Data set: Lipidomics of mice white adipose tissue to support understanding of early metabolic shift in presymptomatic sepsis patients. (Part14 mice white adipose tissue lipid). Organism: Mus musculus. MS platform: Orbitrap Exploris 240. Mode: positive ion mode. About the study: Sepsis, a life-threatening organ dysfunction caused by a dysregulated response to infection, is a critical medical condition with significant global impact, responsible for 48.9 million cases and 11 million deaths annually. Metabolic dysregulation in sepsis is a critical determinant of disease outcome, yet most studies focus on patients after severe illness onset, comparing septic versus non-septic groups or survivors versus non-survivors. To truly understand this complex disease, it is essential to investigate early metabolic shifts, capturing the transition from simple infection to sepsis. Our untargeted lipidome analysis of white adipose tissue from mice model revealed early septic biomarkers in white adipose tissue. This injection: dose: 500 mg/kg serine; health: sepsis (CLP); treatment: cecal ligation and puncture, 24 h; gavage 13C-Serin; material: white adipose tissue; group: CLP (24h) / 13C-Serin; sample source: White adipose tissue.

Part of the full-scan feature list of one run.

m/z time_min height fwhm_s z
337.274 10.37 2.8e6 7 1
663.496 10.37 2.4e6 8 -
664.587 10.37 1.6e6 7 1
728.230 10.37 1.1e6 10 -
582.509 10.37 8.3e5 9 -
587.465 10.37 4.6e5 9 1
700.587 10.37 3.5e5 7 -
657.487 10.37 3.3e5 6 -
1004.247 10.37 3.3e5 4 -
680.563 10.37 3.1e5 5 -
652.531 10.38 7.8e5 7 1
1086.250 10.38 5.8e5 7 1
743.437 10.38 4.6e5 6 -
1076.231 10.38 4.2e5 8 -
339.290 10.38 3.5e5 4 -
641.514 10.38 2.8e5 5 -
638.563 10.39 1.5e6 8 1
675.451 10.39 9.6e5 12 1
1105.260 10.39 5.5e5 7 -
701.590 10.39 2.8e5 5 -
1072.233 10.40 9.4e5 9 -
652.578 10.40 7.2e5 8 -
583.513 10.40 3.1e5 7 -
1177.956 10.40 3.1e5 5 -
816.298 10.44 3.4e5 7 -
1163.231 10.45 7.2e5 9 -
893.211 10.45 3.1e5 5 -
955.282 10.46 5.8e5 9 1
1106.170 10.47 1.3e6 10 1
802.284 10.47 1.2e6 9 1
983.314 10.47 9.2e5 9 1
1160.232 10.47 9.1e5 10 1
1134.200 10.47 4.2e5 6 1
1104.170 10.48 1.3e6 12 -
761.238 10.48 5.4e5 10 -
762.235 10.48 4.9e5 8 -
892.213 10.48 4.2e5 5 -
817.300 10.48 3.3e5 7 -
891.212 10.49 4.4e5 9 -
894.285 10.49 3.4e5 6 -
